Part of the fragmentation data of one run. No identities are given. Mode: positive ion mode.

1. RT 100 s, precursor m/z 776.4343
large at m/z 184.0737.
small at m/z 55.0825 / 131.8229 / 663.1078 / 723.9536 / 776.4299.

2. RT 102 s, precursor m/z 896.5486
large at m/z 184.0735.
small at m/z 70.9550 / 70.9593 / 104.1081 / 724.0865 / 878.5211 / 896.5530.

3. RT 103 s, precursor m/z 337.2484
large at m/z 337.2485.
small at m/z 71.0709 / 81.9402 / 297.3120.

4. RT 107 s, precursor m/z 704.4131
large at m/z 70.9675 / 70.9718 / 184.0737.
small at m/z 352.2788 / 395.7428 / 497.2590 / 541.8371 / 610.0444 / 637.4930 / 704.4040.

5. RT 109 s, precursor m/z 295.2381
large at m/z 71.0543 / 295.2384.
small at m/z 69.0457 / 71.0588 / 116.8743 / 131.1551 / 236.7863.

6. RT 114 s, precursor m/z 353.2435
large at m/z 353.2430.
small at m/z 51.0671 / 51.9535 / 73.8811 / 114.0727.

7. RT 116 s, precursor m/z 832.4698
large at m/z 70.9806 / 184.0736.
small at m/z 70.9765 / 86.0970 / 104.1079 / 333.9833 / 399.3052 / 522.7443 / 558.5681 / 723.9472.

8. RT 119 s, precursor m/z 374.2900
large at m/z 184.0736.
small at m/z 69.0457 / 86.9679 / 104.1087 / 156.8181 / 177.8992 / 185.0781 / 204.9572 / 275.2012 / 365.0319.

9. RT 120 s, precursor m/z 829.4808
large at m/z 184.0734.
small at m/z 104.1073 / 185.0770 / 341.9724 / 423.0764 / 580.3996 / 657.6875 / 816.7522 / 829.4836.

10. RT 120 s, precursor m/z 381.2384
large at m/z 381.2380.
small at m/z 63.9063 / 72.0771 / 145.0200 / 184.0745.

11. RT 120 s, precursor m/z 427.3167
large at m/z 71.0892 / 367.2581 / 427.3200.
small at m/z 74.9741 / 143.1819 / 184.0731 / 395.2543.

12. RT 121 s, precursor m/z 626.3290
large at m/z 184.0735.
small at m/z 70.9722 / 70.9767 / 626.3315.

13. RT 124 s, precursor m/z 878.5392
large at m/z 184.0736.
small at m/z 104.1077 / 842.5112 / 860.5275 / 878.5400.

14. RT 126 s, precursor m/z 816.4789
large at m/z 184.0735.
small at m/z 86.0972 / 104.1076 / 138.8633 / 304.0474 / 532.6203 / 700.1458 / 730.5936 / 757.4073.

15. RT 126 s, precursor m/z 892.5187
large at m/z 184.0736.
small at m/z 70.9503 / 104.1075 / 856.4920 / 874.5089 / 892.5159.

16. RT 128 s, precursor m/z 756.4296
large at m/z 184.0734.
small at m/z 566.3115 / 723.9417 / 756.4204.

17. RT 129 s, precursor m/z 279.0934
large at m/z 256.0033 / 279.0936.
small at m/z 57.0708 / 71.0096 / 71.0130 / 149.0235 / 237.9927 / 250.9858.

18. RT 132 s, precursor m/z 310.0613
large at m/z 70.9803 / 265.0040.
small at m/z 55.9348 / 184.0742 / 256.0040 / 283.0510.

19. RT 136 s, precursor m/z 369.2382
large at m/z 369.2385.
small at m/z 68.9163 / 87.0256 / 184.0732 / 213.1954 / 223.1812 / 286.1847 / 332.1862 / 367.0587.

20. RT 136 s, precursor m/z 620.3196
large at m/z 184.0736.
small at m/z 70.9933 / 104.1076 / 620.3164.

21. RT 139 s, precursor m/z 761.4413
large at m/z 184.0735.
small at m/z 71.0386 / 71.0427 / 185.0774 / 702.3254 / 743.4241.

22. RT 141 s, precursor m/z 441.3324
large at m/z 184.0735 / 441.3354.
small at m/z 118.9505 / 185.0778 / 185.1018 / 214.1800 / 228.1962 / 304.9026 / 381.2778 / 409.2721.

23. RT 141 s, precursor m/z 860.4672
large at m/z 184.0737.
small at m/z 71.0071 / 71.0115 / 86.0974 / 104.1074 / 677.3976 / 842.5104.

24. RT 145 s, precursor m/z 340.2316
large at m/z 340.2299.
small at m/z 106.0926 / 167.8153 / 184.0735 / 193.1332 / 256.1913 / 276.2374 / 288.2844.

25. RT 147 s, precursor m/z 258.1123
large at m/z 104.1075 / 119.0495 / 258.1117.
small at m/z 94.0657.

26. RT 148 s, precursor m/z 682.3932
large at m/z 184.0737.
small at m/z 70.9762 / 70.9805 / 104.1075 / 232.8226 / 567.6055 / 682.3909.

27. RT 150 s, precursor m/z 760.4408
large at m/z 184.0736.
small at m/z 71.0348 / 71.0392 / 185.0772 / 743.4247.

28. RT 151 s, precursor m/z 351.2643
large at m/z 351.2653.
small at m/z 99.0817 / 184.0740 / 192.7794 / 271.9109.

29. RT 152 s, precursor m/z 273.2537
large at m/z 228.1962.
small at m/z 174.2103 / 175.1491 / 193.1589 / 211.1695 / 229.1803.

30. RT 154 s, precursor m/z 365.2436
large at m/z 184.0734 / 365.2440.
small at m/z 69.0457 / 70.9345 / 70.9390 / 280.2195 / 305.8220.

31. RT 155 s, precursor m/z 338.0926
large at m/z 74.0973.
small at m/z 98.8930 / 104.1079 / 117.9895 / 184.0745 / 186.9481 / 249.7341.

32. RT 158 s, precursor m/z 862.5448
large at m/z 184.0736.
small at m/z 104.1075 / 826.5198 / 844.5324.

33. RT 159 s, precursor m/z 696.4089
large at m/z 184.0736.
small at m/z 185.0775 / 659.8046 / 678.4053 / 696.4129.

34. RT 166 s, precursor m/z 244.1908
large at m/z 226.1805.
small at m/z 71.7928 / 71.7964 / 75.6703 / 96.7118 / 111.6496 / 130.5989 / 131.3612 / 134.5284 / 244.1906.

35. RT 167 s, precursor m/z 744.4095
large at m/z 184.0736.
small at m/z 86.0971 / 104.1076 / 366.2060 / 394.1985 / 561.3414 / 685.3276 / 744.4048.

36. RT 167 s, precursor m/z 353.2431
large at m/z 184.0738 / 353.2439.

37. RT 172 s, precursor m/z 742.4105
large at m/z 184.0736.
small at m/z 70.9458 / 185.0766 / 742.4063.

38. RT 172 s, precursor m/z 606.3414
large at m/z 184.0736.
small at m/z 71.9015 / 185.0774 / 442.3993 / 555.6235 / 590.9205 / 606.3347.

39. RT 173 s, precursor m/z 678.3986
large at m/z 184.0736.
small at m/z 104.1072 / 536.5192 / 678.3994.

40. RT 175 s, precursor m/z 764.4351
large at m/z 184.0736.
small at m/z 212.0782 / 260.7550 / 293.7639 / 402.2206 / 441.4027 / 723.9301.

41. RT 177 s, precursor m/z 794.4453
large at m/z 71.0567 / 184.0737.
small at m/z 71.0525 / 137.8496 / 177.1340 / 255.0842 / 321.9666 / 560.1877 / 791.3917.

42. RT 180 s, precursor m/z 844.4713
large at m/z 184.0735.
small at m/z 86.0971 / 104.1076 / 280.1866 / 288.9201 / 465.7257 / 507.1778 / 643.3983 / 785.3881 / 844.4752.

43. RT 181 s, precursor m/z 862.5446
large at m/z 184.0735.
small at m/z 104.1077 / 723.8228 / 826.5149 / 844.5312 / 862.5521.

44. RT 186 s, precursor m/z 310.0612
large at m/z 71.0353 / 265.0036.
small at m/z 57.9039 / 71.0309 / 100.8553.

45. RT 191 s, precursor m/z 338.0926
large at m/z 74.0973.
small at m/z 61.5898 / 71.1938 / 71.1982 / 73.4569 / 78.5656 / 124.7206 / 207.4022 / 244.9895 / 280.5138.

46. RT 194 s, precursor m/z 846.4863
large at m/z 70.9482 / 184.0735.
small at m/z 104.1079 / 356.2781 / 497.4569 / 594.1791 / 645.4111 / 723.8670 / 758.4018 / 846.4916.

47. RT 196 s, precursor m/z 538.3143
large at m/z 71.0842 / 184.0736.
small at m/z 127.0889 / 261.0100 / 282.3403 / 320.3049 / 372.8839 / 394.4230 / 455.8740 / 538.3184.

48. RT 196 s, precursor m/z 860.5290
large at m/z 184.0735.
small at m/z 71.0270 / 71.0305 / 104.1078 / 585.9346 / 723.6895 / 842.5047 / 860.5302.

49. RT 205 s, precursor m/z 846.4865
large at m/z 184.0736.
small at m/z 86.0976 / 104.1073 / 131.8746 / 196.8506 / 379.3769 / 441.0637 / 723.9946 / 846.4875.

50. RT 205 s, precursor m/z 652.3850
large at m/z 70.9425.
small at m/z 70.9392 / 111.0468 / 140.9545 / 184.0737 / 241.1599 / 301.6785 / 313.8542 / 420.2487 / 547.0748.

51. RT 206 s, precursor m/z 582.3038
large at m/z 184.0736.
small at m/z 71.0027 / 71.0068 / 582.3046.

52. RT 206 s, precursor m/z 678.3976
large at m/z 184.0735.
small at m/z 150.0192 / 169.9743 / 268.8311 / 678.3951.

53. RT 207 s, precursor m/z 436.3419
large at m/z 70.9894 / 184.0734.
small at m/z 51.0316 / 80.9207 / 82.0338 / 149.0239 / 227.7487 / 257.2807.

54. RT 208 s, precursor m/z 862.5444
large at m/z 184.0735.
small at m/z 724.0471 / 844.5359 / 862.5399.

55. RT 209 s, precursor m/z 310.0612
large at m/z 71.0024 / 265.0039.
small at m/z 71.0067 / 174.9825 / 194.1280 / 283.2570.

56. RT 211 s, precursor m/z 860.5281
large at m/z 184.0736.
small at m/z 71.0290 / 71.0324 / 723.7109 / 824.5089 / 842.5092 / 860.5188.

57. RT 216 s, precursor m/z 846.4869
large at m/z 184.0736.
small at m/z 70.9557 / 70.9599 / 86.0974 / 621.8394 / 645.4134 / 758.3923 / 769.3969 / 812.4858 / 846.4851.

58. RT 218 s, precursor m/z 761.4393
large at m/z 184.0735.
small at m/z 185.0771 / 743.4293.

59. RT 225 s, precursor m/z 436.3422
large at m/z 70.9859 / 184.0738.
small at m/z 69.9600 / 70.9816 / 149.0240 / 181.9085 / 285.0194 / 305.7712.

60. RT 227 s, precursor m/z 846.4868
large at m/z 184.0735.
small at m/z 86.0970 / 104.1074 / 337.0930 / 645.4135 / 758.3942 / 769.4012 / 812.4893 / 828.4615 / 846.4958.

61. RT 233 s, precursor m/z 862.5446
large at m/z 184.0735.
small at m/z 104.1078 / 826.5188 / 844.5280 / 862.5405.

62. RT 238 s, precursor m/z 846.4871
large at m/z 184.0735.
small at m/z 86.0974 / 139.9267 / 262.0909 / 645.4149 / 723.8997 / 758.3981 / 769.4104 / 812.4721 / 846.4883.

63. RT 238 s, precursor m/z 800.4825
large at m/z 184.0735.
small at m/z 86.0971 / 104.1080 / 553.1200 / 599.4059 / 712.3939 / 723.3967 / 723.8652 / 782.4618 / 800.4818.

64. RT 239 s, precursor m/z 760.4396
large at m/z 184.0736.
small at m/z 185.0770 / 743.4349.

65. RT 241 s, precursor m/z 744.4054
large at m/z 184.0736.
small at m/z 86.0975 / 185.0775 / 412.8677 / 561.3385 / 685.3316 / 744.4063.

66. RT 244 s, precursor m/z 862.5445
large at m/z 184.0736.
small at m/z 104.1075 / 844.5287 / 862.5425.

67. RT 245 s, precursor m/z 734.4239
large at m/z 184.0736.
small at m/z 185.0773.

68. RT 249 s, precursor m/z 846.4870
large at m/z 184.0737.
small at m/z 86.0972 / 645.4114 / 723.7874 / 758.3969 / 769.4046 / 795.4589 / 810.5333 / 812.4894 / 846.4811.

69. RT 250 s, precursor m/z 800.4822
large at m/z 184.0736.
small at m/z 86.0975 / 104.1076 / 407.3082 / 446.0974 / 599.4087 / 723.3898 / 723.8893 / 782.4744 / 800.4788.

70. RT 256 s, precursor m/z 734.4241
large at m/z 184.0736.
small at m/z 185.0771.

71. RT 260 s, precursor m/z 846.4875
large at m/z 184.0736.
small at m/z 86.0972 / 104.1074 / 410.7393 / 645.4070 / 723.9824 / 758.3967 / 769.4014 / 812.4776 / 846.4907.

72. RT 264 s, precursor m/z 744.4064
large at m/z 184.0736.
small at m/z 71.0000 / 86.0974 / 104.1078 / 561.3394 / 685.3367 / 744.4070.

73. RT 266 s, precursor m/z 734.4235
large at m/z 184.0735.
small at m/z 185.0771.

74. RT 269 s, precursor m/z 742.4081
large at m/z 184.0736.
small at m/z 70.9442 / 70.9484 / 104.1074 / 559.3246 / 683.3153.

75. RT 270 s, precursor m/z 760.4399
large at m/z 184.0736.
small at m/z 185.0773 / 723.8517 / 743.4306.

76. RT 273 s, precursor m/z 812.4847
large at m/z 184.0736.
small at m/z 71.1035 / 86.0971 / 104.1077 / 532.2154 / 723.7503 / 768.9893 / 794.4676.

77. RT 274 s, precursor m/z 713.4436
large at m/z 184.0737.
small at m/z 185.0773 / 258.2234 / 285.9446 / 670.2572.

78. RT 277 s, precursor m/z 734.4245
large at m/z 184.0736.
small at m/z 104.1077 / 185.0769 / 723.9081.

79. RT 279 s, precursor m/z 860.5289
large at m/z 184.0736.
small at m/z 71.0511 / 71.0550 / 723.7985 / 824.5029 / 842.5164 / 860.5280.

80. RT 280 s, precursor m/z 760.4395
large at m/z 184.0736.
small at m/z 86.0974 / 104.1076 / 185.0770 / 743.4305.

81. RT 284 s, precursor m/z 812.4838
large at m/z 184.0737.
small at m/z 71.0471 / 71.0513 / 73.8776 / 187.8153 / 698.9498 / 723.6684 / 789.9686 / 794.4668.

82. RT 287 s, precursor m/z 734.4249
large at m/z 184.0735.
small at m/z 185.0774 / 717.4261 / 723.6948.

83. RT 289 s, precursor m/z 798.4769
large at m/z 184.0736.
small at m/z 104.1076 / 723.8750 / 724.0293 / 798.4651.

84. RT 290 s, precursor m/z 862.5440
large at m/z 184.0735.
small at m/z 844.5254 / 862.5408.

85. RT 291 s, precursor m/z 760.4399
large at m/z 184.0737.
small at m/z 185.0767 / 723.8649 / 743.4302.

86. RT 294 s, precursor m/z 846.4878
large at m/z 184.0736.
small at m/z 62.9841 / 72.0335 / 86.0973 / 104.1074 / 131.8633 / 685.6951 / 723.8802 / 724.0005 / 846.4939.

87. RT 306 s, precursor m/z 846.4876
large at m/z 184.0735.
small at m/z 72.0644 / 86.0972 / 723.7679 / 723.8785 / 734.4099 / 810.5211 / 812.4804 / 828.5096 / 846.4923.

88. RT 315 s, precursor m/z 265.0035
large at m/z 256.0034 / 265.0036.
small at m/z 223.9751 / 237.9933 / 241.9875.

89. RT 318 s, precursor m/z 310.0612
large at m/z 265.0033.
small at m/z 62.0659 / 164.8009 / 192.9316 / 202.9396 / 261.9370.

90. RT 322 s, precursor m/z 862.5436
large at m/z 184.0735.
small at m/z 826.5088 / 844.5333 / 862.5427.

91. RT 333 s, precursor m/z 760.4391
large at m/z 184.0736.
small at m/z 185.0773 / 743.4353.

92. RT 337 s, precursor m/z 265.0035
large at m/z 256.0033 / 265.0036.
small at m/z 71.0578 / 223.9767 / 237.9924 / 241.9874.

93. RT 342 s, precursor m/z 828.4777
large at m/z 184.0735.
small at m/z 86.0972 / 314.7085 / 627.3973 / 740.3865 / 794.4672 / 810.4543 / 828.4719.

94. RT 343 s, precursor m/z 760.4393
large at m/z 184.0735.
small at m/z 185.0770 / 593.6351 / 743.4274.

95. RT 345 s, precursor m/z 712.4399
large at m/z 184.0736.
small at m/z 106.8962 / 185.0774 / 249.8826 / 290.6874 / 452.7079 / 469.9114 / 659.6203.

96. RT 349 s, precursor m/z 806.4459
large at m/z 184.0736.
small at m/z 71.0337 / 71.0381 / 168.9630 / 343.3793 / 373.2096 / 462.9856 / 723.6125 / 786.7305 / 806.4397.

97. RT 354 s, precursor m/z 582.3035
large at m/z 184.0736.
small at m/z 71.1147 / 96.7194 / 212.5091 / 364.0933 / 582.2998.

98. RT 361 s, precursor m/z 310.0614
large at m/z 70.9946 / 265.0037.
small at m/z 70.9905 / 87.1020.

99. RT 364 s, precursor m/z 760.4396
large at m/z 184.0736.
small at m/z 185.0775 / 743.4296.

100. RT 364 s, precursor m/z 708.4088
large at m/z 71.0693 / 71.0736 / 184.0736.
small at m/z 56.0477 / 185.0766 / 227.0956 / 397.2939 / 672.5765.

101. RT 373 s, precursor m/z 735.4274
large at m/z 184.0736.
small at m/z 185.0773 / 207.8679 / 372.3885 / 735.4357.

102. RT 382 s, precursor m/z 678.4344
large at m/z 184.0735.
small at m/z 70.9951 / 660.4265.

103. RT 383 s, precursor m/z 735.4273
large at m/z 184.0736.
small at m/z 71.0229 / 71.0272 / 185.0770 / 735.4259.

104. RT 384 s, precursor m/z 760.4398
large at m/z 184.0736.
small at m/z 185.0775 / 723.6508 / 743.4316.

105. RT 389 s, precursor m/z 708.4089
large at m/z 184.0736.
small at m/z 50.0040 / 60.0270 / 97.0836 / 422.2445 / 683.2809.

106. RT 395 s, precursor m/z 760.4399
large at m/z 184.0736.
small at m/z 185.0771 / 723.8085 / 743.4337.

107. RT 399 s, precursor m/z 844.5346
large at m/z 184.0736.
small at m/z 296.1950 / 348.2438 / 719.0452 / 808.5181 / 826.5129.

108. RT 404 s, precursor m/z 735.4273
large at m/z 184.0736.
small at m/z 185.0772 / 735.4340.

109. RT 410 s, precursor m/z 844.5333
large at m/z 184.0736.
small at m/z 71.0859 / 71.0903 / 233.1253 / 355.1309 / 451.0459 / 587.0244 / 786.6459 / 826.5108 / 844.5223.

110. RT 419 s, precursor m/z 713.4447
large at m/z 184.0735.
small at m/z 71.8949 / 185.0772 / 220.9109 / 573.3176 / 713.4359.

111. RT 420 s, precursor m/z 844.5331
large at m/z 184.0736.
small at m/z 104.1076 / 185.0787 / 193.8704 / 619.9144 / 723.9659 / 826.5164.

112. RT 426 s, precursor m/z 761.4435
large at m/z 184.0736.
small at m/z 185.0770 / 743.4365 / 761.4419.

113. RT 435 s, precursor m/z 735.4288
large at m/z 184.0736.
small at m/z 70.9930 / 185.0768 / 735.4355.

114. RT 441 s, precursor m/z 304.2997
large at m/z 99.0696 / 113.0602 / 119.1539 / 298.9885.

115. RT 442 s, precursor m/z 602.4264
large at m/z 184.0737.
small at m/z 223.2817 / 370.1872 / 518.5948.

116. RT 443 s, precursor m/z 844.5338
large at m/z 184.0735.
small at m/z 71.1022 / 104.1079 / 808.5029 / 826.5218 / 844.5314.

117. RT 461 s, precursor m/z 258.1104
large at m/z 104.1075 / 258.1104.
small at m/z 120.0648.

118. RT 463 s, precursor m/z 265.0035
large at m/z 256.0036 / 265.0038.
small at m/z 71.0179 / 173.2264 / 237.9924 / 241.9878.

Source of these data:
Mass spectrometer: Q Exactive
Sample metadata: material: lipid standard mix; run type: standard
Data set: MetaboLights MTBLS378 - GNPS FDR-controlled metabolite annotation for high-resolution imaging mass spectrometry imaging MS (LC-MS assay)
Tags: GNPS Metabolomics MetaboLights
